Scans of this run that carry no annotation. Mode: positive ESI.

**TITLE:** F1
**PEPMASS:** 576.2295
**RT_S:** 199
m/z|Relative
126.021|7568
157.100|4485
159.117|3064
183.116|2695
197.131|3975
199.146|4182
208.062|8062
209.133|3611
211.146|4053
223.147|2944
225.164|2700
227.140|6582
235.148|3145
253.156|2325
317.228|5356
335.234|10000
336.239|3118
460.247|5620

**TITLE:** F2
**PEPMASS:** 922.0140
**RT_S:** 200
m/z|Relative
193.106|6415
245.098|5147
335.233|10000
365.139|5522
394.203|6268
397.163|5970
429.054|5819
459.027|5298
460.255|6191
478.267|8060
672.102|5147
789.897|6268

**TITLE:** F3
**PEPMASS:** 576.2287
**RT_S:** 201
m/z|Relative
126.022|10000
157.100|4016
159.117|3699
183.114|2632
185.126|3081
197.132|3684
199.148|4907
208.066|6797
209.134|3606
211.147|3560
223.150|1803
225.162|3003
227.145|3923
253.161|2059
317.223|3955
335.232|7832
336.239|3281
460.249|5806

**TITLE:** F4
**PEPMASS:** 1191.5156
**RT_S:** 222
m/z|Relative
337.253|1555
462.267|10000
463.267|3479
464.266|1062
478.257|958
480.279|3613
481.278|1005
496.273|1043
497.275|711
498.280|1675
499.290|787
514.282|2172
516.298|1166
560.235|2898
561.228|1287
578.246|1324
579.254|790
596.257|1558

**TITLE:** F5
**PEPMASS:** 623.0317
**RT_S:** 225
m/z|Relative
289.944|601
290.927|443
331.954|1252
351.957|732
353.952|440
393.969|2058
395.969|454
413.978|1405
415.970|1172
455.988|1743
457.982|795
475.992|2324
477.989|3765
478.981|495
540.005|9589
541.010|1164
558.016|3199
623.031|10000

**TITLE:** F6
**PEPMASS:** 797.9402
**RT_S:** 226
m/z|Relative
208.064|825
335.236|2103
336.241|762
460.251|8613
461.254|2396
462.260|1163
464.277|715
478.260|10000
479.262|3081
480.267|1039
494.256|1234
496.273|7065
497.278|2389
514.282|4915
515.285|1440
532.294|783
534.251|1335
554.278|1791

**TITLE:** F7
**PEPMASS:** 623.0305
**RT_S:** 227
m/z|Relative
287.943|416
289.943|663
291.938|432
331.950|993
351.959|703
373.964|418
393.969|2076
413.974|1533
415.971|1423
455.986|1967
457.984|688
475.995|2379
477.990|3900
478.983|455
540.004|9735
541.009|1142
558.017|3606
623.032|10000

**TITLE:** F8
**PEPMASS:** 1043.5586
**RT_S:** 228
m/z|Relative
335.237|1539
336.237|769
460.252|3816
461.257|1375
478.262|8252
479.262|2280
480.258|776
494.256|608
496.270|10000
497.275|3276
498.274|811
514.282|5571
515.285|1831
516.282|822
536.264|4846
537.266|1571
538.264|789
1027.564|578

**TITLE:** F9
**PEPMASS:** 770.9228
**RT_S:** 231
m/z|Relative
335.235|2010
336.240|506
353.246|782
460.251|2932
461.253|883
478.261|5503
479.264|1678
480.264|473
496.271|10000
497.274|2976
498.272|953
514.282|4800
515.285|1454
516.283|455

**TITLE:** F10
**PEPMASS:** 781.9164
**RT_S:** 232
m/z|Relative
335.235|2297
336.241|663
353.248|900
411.251|1124
460.249|3640
461.253|1191
478.262|8257
479.264|2377
480.264|764
496.270|10000
497.274|3081
498.281|1207
514.282|5391
515.286|1975
516.283|608
536.265|9258
537.268|2737
538.267|927

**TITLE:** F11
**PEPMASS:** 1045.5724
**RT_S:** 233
m/z|Relative
335.235|1527
460.251|4106
461.253|1083
462.260|1368
476.247|684
478.261|10000
479.267|2808
480.265|980
494.254|1035
496.272|7993
497.275|2671
498.281|921
512.269|1113
514.281|5537
515.283|1910
516.289|772
532.293|1260
536.266|2673

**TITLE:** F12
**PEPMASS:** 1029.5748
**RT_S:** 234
m/z|Relative
335.235|828
337.251|1267
460.250|2280
461.254|665
462.265|10000
463.269|2817
464.267|709
478.261|4624
479.264|1360
480.275|4990
481.279|1353
496.271|2362
497.276|694
498.286|3318
499.289|905
514.282|2280
515.285|630
516.296|1348

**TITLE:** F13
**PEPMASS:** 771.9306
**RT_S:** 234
m/z|Relative
337.250|1575
338.254|385
460.250|400
462.265|10000
463.269|2656
464.267|726
478.260|779
480.276|4023
481.279|1146
482.279|306
496.272|441
498.286|2788
499.290|749
514.282|415
516.297|1042

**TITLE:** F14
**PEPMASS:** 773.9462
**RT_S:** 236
m/z|Relative
337.251|1509
338.254|417
462.265|10000
463.268|3066
464.267|836
480.276|4409
481.279|1322
482.279|387
498.287|2976
499.291|889
516.297|1118
517.301|330

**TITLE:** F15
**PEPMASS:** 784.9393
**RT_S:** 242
m/z|Relative
337.252|1680
395.256|416
413.265|667
462.266|9712
463.270|2595
464.265|899
480.277|3521
481.277|988
484.248|495
498.288|2155
499.293|819
502.259|930
516.299|739
520.272|2057
521.272|684
538.279|10000
539.284|3105
540.280|901

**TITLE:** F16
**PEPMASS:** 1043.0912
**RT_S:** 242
m/z|Relative
462.266|6479
463.270|2113
480.274|6123
481.284|1903
482.282|497
498.288|7295
499.290|2291
500.290|486
516.297|3823
517.299|1703
518.305|582
520.272|612
538.280|10000
539.283|3123
540.280|875
1031.595|4807
1032.597|2881
1033.600|1165

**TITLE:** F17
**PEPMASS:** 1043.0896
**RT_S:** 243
m/z|Relative
462.265|6074
463.267|1814
464.264|707
480.276|5200
481.280|1583
498.288|6338
499.292|1930
516.298|4094
517.301|1332
518.304|574
520.269|659
538.280|10000
539.285|2605
540.284|869
1031.592|4326
1032.598|2302
1033.599|1498
1034.585|576

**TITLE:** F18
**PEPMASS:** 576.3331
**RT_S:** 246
m/z|Relative
126.020|1670
199.148|970
208.065|1204
209.132|1066
213.164|794
227.140|2415
227.176|669
228.144|433
229.151|431
319.240|1921
320.244|535
335.226|506
337.249|5532
338.255|1586
462.264|10000
463.267|2959
464.265|1030
480.273|1061

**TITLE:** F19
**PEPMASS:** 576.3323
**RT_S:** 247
m/z|Relative
126.020|1128
199.142|552
208.065|1033
209.126|649
213.163|779
225.163|994
227.141|1355
227.175|709
228.140|480
295.208|449
319.239|1437
320.245|720
337.251|4929
338.255|1100
462.265|10000
463.270|2837
464.261|1016
480.273|1224

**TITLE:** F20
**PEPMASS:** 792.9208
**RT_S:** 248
m/z|Relative
227.138|443
319.238|668
337.253|2727
338.251|535
462.266|10000
463.267|3694
464.269|969
480.276|2954
481.277|1451
498.288|1616
499.287|558
500.212|1073
501.220|486
516.303|430
520.249|438
538.283|2061
554.245|660
560.257|462

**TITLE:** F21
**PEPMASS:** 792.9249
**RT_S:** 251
m/z|Relative
319.234|430
337.251|1995
338.253|474
462.265|10000
463.266|3091
464.270|675
480.279|2908
481.282|1365
498.284|1416
499.287|680
500.216|886
502.252|405
516.302|1163
518.221|372
520.247|336
538.283|2417
539.285|696
554.237|656

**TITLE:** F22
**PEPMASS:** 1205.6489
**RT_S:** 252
m/z|Relative
337.247|704
462.265|10000
463.270|2954
464.267|929
480.276|5625
481.280|1484
482.277|539
498.287|5010
499.291|1412
500.288|433
516.297|1406
517.306|432
672.338|671
690.349|1062
691.350|417
1031.591|1229
1032.598|776
1033.597|453

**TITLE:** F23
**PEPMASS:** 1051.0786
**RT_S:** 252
m/z|Relative
462.267|7490
463.273|1868
464.268|768
480.186|570
480.278|5723
481.277|2025
498.286|6133
499.293|2365
500.293|611
516.296|3711
517.304|1087
520.269|806
538.281|10000
539.281|3174
540.281|939
1031.604|1980
1032.590|1665
1033.562|842

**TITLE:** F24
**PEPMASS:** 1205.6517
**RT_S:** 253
m/z|Relative
337.251|1086
462.266|10000
463.271|3188
464.265|959
480.276|5850
481.278|1602
482.280|500
498.287|4910
499.290|1694
500.288|417
516.300|1166
517.304|399
538.279|390
672.347|743
690.354|925
691.359|418
1031.590|1000
1032.603|646

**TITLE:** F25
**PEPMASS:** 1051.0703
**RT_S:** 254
m/z|Relative
462.265|4355
463.272|2502
480.278|5063
481.279|1238
498.288|4778
499.291|1516
500.289|891
516.298|3042
517.301|1186
520.269|897
533.327|580
538.282|10000
539.286|2097
540.282|913
1031.600|1891
1032.602|1339
1033.541|612
1033.609|724

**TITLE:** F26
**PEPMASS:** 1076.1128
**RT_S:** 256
m/z|Relative
462.267|5200
479.315|1364
480.278|4529
481.280|1161
498.295|3176
499.294|1214
516.293|2173
517.305|1447
538.288|1470
539.267|752
560.242|863
604.323|10000
605.320|3218
606.323|1107
1031.594|1943
1031.665|775
1032.600|1324
1055.555|1141

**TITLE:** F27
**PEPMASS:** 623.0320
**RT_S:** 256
m/z|Relative
269.935|528
289.944|865
331.954|1391
351.958|813
353.953|502
373.965|509
393.971|2590
413.976|1562
415.971|1284
455.985|2019
457.983|655
475.993|2358
477.989|3910
478.978|531
540.006|10000
541.010|1306
558.018|3462
623.031|8954

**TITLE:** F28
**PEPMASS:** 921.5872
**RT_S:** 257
m/z|Relative
319.240|400
337.251|1772
338.256|646
370.275|515
388.283|737
406.296|708
462.266|10000
463.270|2595
464.265|1052
480.276|3735
481.281|919
482.280|312
498.286|1567
499.291|559
516.301|387

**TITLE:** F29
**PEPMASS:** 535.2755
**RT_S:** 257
m/z|Relative
126.021|914
148.003|3792
208.065|595
227.143|909
319.241|1036
337.251|3604
338.255|804
395.255|2490
413.264|2524
462.266|10000
463.266|3281
464.271|1027
480.272|1030
484.249|3831
500.209|1539
502.259|3826
518.227|759
520.269|2537

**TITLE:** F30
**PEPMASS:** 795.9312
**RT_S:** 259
m/z|Relative
337.250|1615
462.266|10000
463.270|2891
464.274|1227
480.279|3462
481.279|1500
498.243|723
498.288|1345
500.214|828
502.263|712
516.297|658
520.268|1262
521.270|623
538.279|7388
539.278|2238
540.288|884
560.265|1847
561.277|656

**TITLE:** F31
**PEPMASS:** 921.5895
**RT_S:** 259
m/z|Relative
126.023|894
337.254|2698
338.255|668
388.275|512
460.247|522
462.265|10000
463.204|621
463.271|2229
464.263|1631
465.273|573
478.264|512
480.275|3057
481.281|1382
498.282|2017
499.296|592
516.299|988
517.300|508
538.240|550

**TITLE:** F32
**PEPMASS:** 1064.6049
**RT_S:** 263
m/z|Relative
337.251|1304
415.322|530
433.328|516
462.266|10000
463.271|2712
464.268|886
480.277|6055
481.278|2039
482.278|504
496.271|392
498.288|4844
499.289|1744
500.288|375
514.284|337
516.298|2979
517.302|879
984.649|603
985.650|556

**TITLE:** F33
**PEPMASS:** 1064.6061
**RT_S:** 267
m/z|Relative
337.254|1365
415.320|588
433.327|673
462.265|10000
463.270|2764
464.269|812
480.276|6460
481.281|1798
482.286|565
496.274|732
498.285|4167
499.291|1338
500.282|504
514.249|522
516.300|2588
517.296|769
984.655|667
985.659|527

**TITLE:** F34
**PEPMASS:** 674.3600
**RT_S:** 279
m/z|Relative
126.022|1619
208.064|3374
229.155|1262
323.189|1788
337.252|1829
339.270|4199
353.247|4014
371.184|1650
371.248|1456
429.255|2201
460.253|3035
461.269|1287
462.258|2168
464.281|10000
465.275|1642
466.271|1287
479.267|1594
536.248|1400

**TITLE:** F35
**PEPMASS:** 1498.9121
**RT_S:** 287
m/z|Relative
464.180|328
464.283|4644
465.290|1095
466.289|522
482.293|3706
483.291|1081
500.303|10000
501.306|2737
502.264|318
502.313|823
522.289|737
999.606|4856
1000.599|2098
1001.594|1038
1002.607|529

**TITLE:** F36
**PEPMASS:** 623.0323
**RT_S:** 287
m/z|Relative
287.951|432
289.941|733
290.931|427
329.955|438
331.955|1170
351.961|783
393.971|2016
413.976|1719
415.969|1254
455.987|1957
457.980|590
475.994|2445
477.991|3522
478.986|758
540.006|10000
541.007|1063
558.018|3475
623.034|8907

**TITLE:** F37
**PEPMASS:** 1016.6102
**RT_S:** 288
m/z|Relative
337.251|509
462.265|4121
463.266|1713
464.177|506
464.282|10000
465.285|2756
466.294|613
480.275|1433
482.293|2219
483.301|614
486.267|423
498.284|823
500.304|2090
501.309|688
504.280|706
520.266|340
522.286|1947
523.290|446

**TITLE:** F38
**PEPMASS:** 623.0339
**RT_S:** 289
m/z|Relative
125.991|587
289.945|837
331.951|1324
351.960|775
373.968|585
393.969|1881
395.962|679
413.976|1360
415.974|1686
455.989|2147
457.981|760
475.992|2161
477.990|4322
478.990|618
540.006|10000
541.004|1416
558.017|3424
623.034|9059

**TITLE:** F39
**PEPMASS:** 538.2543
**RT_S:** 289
m/z|Relative
126.022|1279
145.101|912
148.005|5825
213.160|1005
253.193|1279
255.208|877
395.254|1678
399.316|1267
413.272|2445
484.243|2607
485.260|1351
486.248|775
502.243|2010
503.254|1501
518.332|1488
520.245|2440
521.240|974
538.250|10000

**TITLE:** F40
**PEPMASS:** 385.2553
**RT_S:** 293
m/z|Relative
109.100|724
119.053|485
131.086|398
133.062|556
135.085|385
145.094|728
181.104|485
187.142|527
197.119|437
213.160|330
231.212|392
247.203|392
265.211|414
293.208|1523
305.110|353
349.198|900
383.153|822
383.238|10000

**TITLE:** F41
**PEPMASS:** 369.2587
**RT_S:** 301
m/z|Relative
107.089|139
145.099|273
147.088|166
147.116|149
149.123|140
157.097|143
159.081|163
159.117|199
199.147|402
209.125|155
225.167|153
249.151|159
253.195|139
261.127|135
287.203|249
355.255|168
367.244|3059
369.259|10000

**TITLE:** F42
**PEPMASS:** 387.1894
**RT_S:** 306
m/z|Relative
119.086|385
145.099|618
147.119|387
155.084|624
163.151|500
173.095|420
183.117|792
185.129|491
187.150|399
211.149|506
293.196|414
311.198|503
333.199|934
351.214|10000
352.217|1337
353.176|429
369.242|1055
387.193|535

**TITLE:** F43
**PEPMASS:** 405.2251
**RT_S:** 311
m/z|Relative
165.092|3057
179.068|2522
179.102|2047
225.125|1852
229.127|2139
253.122|2112
253.158|2367
255.138|1766
261.146|1702
279.137|3057
280.143|1747
281.150|2490
285.147|5698
295.170|2047
296.141|1858
297.149|2170
329.167|3154
405.222|10000

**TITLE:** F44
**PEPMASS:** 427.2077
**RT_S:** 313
m/z|Relative
95.089|687
121.065|590
133.065|1096
147.080|1294
159.115|664
161.096|1005
163.147|862
169.107|545
213.154|687
229.157|647
231.159|584
242.114|528
271.107|704
353.200|755
355.263|965
367.177|545
409.194|562
427.202|10000

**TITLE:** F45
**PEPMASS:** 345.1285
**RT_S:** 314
m/z|Relative
96.086|806
121.101|966
125.093|957
131.086|923
145.032|798
147.074|806
157.106|915
160.072|697
161.129|907
195.106|747
201.037|731
225.158|764
275.185|706
275.252|697
287.084|739
293.219|714
343.188|1537
345.128|10000

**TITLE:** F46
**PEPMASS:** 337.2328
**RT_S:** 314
m/z|Relative
107.084|740
135.113|729
189.090|1029
194.054|972
199.076|2205
209.128|701
217.072|1261
217.090|1379
221.083|695
231.071|780
231.100|2018
233.081|1085
235.096|701
245.109|870
259.096|2737
271.207|808
291.121|1984
337.231|10000

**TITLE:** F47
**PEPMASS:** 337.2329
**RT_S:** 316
m/z|Relative
131.084|1165
161.128|956
173.100|852
173.131|1835
175.076|761
189.090|917
201.163|2362
203.106|1041
213.089|1047
217.086|1002
221.075|1080
231.108|1028
243.207|859
249.115|950
271.209|1262
291.116|1327
335.186|761
337.233|10000

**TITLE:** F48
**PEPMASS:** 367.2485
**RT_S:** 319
m/z|Relative
143.088|4882
145.100|3434
147.118|3954
157.103|4511
183.125|3655
199.141|3786
209.134|10000
210.139|4400
223.147|4343
225.160|4807
227.135|5493
235.148|8129
249.164|4046
253.162|4825
285.179|4471
317.229|7107
335.240|4918
365.224|9393

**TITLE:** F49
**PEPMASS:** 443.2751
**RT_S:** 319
m/z|Relative
121.106|414
145.097|626
147.107|345
149.130|306
159.075|365
159.122|300
161.135|329
173.091|486
185.130|404
199.145|577
213.161|469
214.118|316
227.177|414
245.154|352
255.213|290
381.322|378
441.254|837
443.275|10000

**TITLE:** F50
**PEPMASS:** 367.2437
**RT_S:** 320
m/z|Relative
143.088|388
145.106|257
157.093|451
161.128|291
183.119|351
185.132|343
195.123|274
197.136|254
199.143|303
201.162|371
209.125|371
211.146|314
235.150|640
237.160|337
257.082|305
289.228|257
365.231|2404
367.242|10000

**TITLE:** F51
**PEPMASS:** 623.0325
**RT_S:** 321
m/z|Relative
287.943|589
289.944|1180
311.949|544
331.954|1267
351.954|989
367.245|578
393.969|2457
413.974|1579
415.974|1305
455.989|1678
457.984|946
475.995|2563
477.989|4377
478.989|661
540.006|10000
541.012|1422
558.018|3312
623.034|9259

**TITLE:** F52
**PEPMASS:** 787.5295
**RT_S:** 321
m/z|Relative
365.157|311
365.228|1520
366.231|320
367.136|377
367.244|10000
368.174|329
368.242|1515
369.236|418
369.268|331
437.192|509
438.206|338
441.188|340
443.258|393

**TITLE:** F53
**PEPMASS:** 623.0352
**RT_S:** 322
m/z|Relative
287.950|666
289.938|834
290.926|724
331.951|1866
351.964|943
373.964|701
393.968|3082
413.974|1792
415.969|1860
455.987|2130
457.981|896
475.993|2699
477.991|4433
478.978|722
540.006|9821
541.009|1369
558.017|3884
623.034|10000

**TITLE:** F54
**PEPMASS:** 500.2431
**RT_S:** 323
m/z|Relative
95.064|653
148.002|10000
149.001|930
177.130|781
189.158|781
203.145|964
208.061|707
210.131|757
213.163|831
215.181|1122
225.158|703
337.247|712
338.259|687
357.211|1024
437.198|687
462.268|1033
464.291|895
500.247|712

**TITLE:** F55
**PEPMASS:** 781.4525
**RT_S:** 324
m/z|Relative
365.232|309
367.242|1497
437.191|10000
438.133|373
438.193|3284
439.194|542

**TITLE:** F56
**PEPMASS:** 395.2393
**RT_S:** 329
m/z|Relative
121.099|814
135.079|359
135.115|315
145.103|281
146.101|281
156.011|250
159.129|294
170.099|250
183.067|250
189.127|284
195.078|315
249.130|250
275.164|345
293.213|270
319.258|270
357.223|356
393.244|298
395.238|10000

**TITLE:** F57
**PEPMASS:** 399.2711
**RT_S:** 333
m/z|Relative
122.065|457
123.100|689
123.115|539
133.966|521
149.123|996
157.092|591
161.108|527
197.126|729
225.160|463
229.195|521
239.947|434
293.203|556
341.130|457
357.194|984
363.174|984
363.218|2976
397.147|591
397.253|10000

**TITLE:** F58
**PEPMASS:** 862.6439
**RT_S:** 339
m/z|Relative
337.254|1082
369.278|9019
370.278|2291
386.278|461
387.290|10000
388.290|2566
405.297|1036
423.315|647
437.183|1013
438.191|554
439.270|1003
440.288|459
440.333|1373
443.273|5586
444.275|933
445.289|9873
446.294|431
463.302|551

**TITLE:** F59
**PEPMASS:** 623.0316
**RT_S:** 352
m/z|Relative
267.937|481
269.935|648
289.944|973
329.958|510
331.956|1198
351.957|650
393.968|1778
413.977|1517
415.974|1188
455.990|1805
457.990|812
475.992|2391
477.987|3724
478.988|470
540.003|10000
541.004|1467
558.016|3491
623.033|8793

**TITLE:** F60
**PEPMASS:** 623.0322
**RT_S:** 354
m/z|Relative
289.942|802
290.927|501
311.948|488
331.952|895
351.962|931
373.965|475
393.971|2022
395.972|502
413.977|1395
415.970|1363
455.988|2247
457.976|725
475.995|2353
477.987|4026
540.005|9128
541.010|1318
558.013|2934
623.033|10000

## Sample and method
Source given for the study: animalia
Mass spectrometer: maXis
Preparation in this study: Bile extracts, positive mode LC-MS/MS on a Bruker maXis instrument.
Method: positive mode LC-MS/MS, maXis
Material: bile
Title: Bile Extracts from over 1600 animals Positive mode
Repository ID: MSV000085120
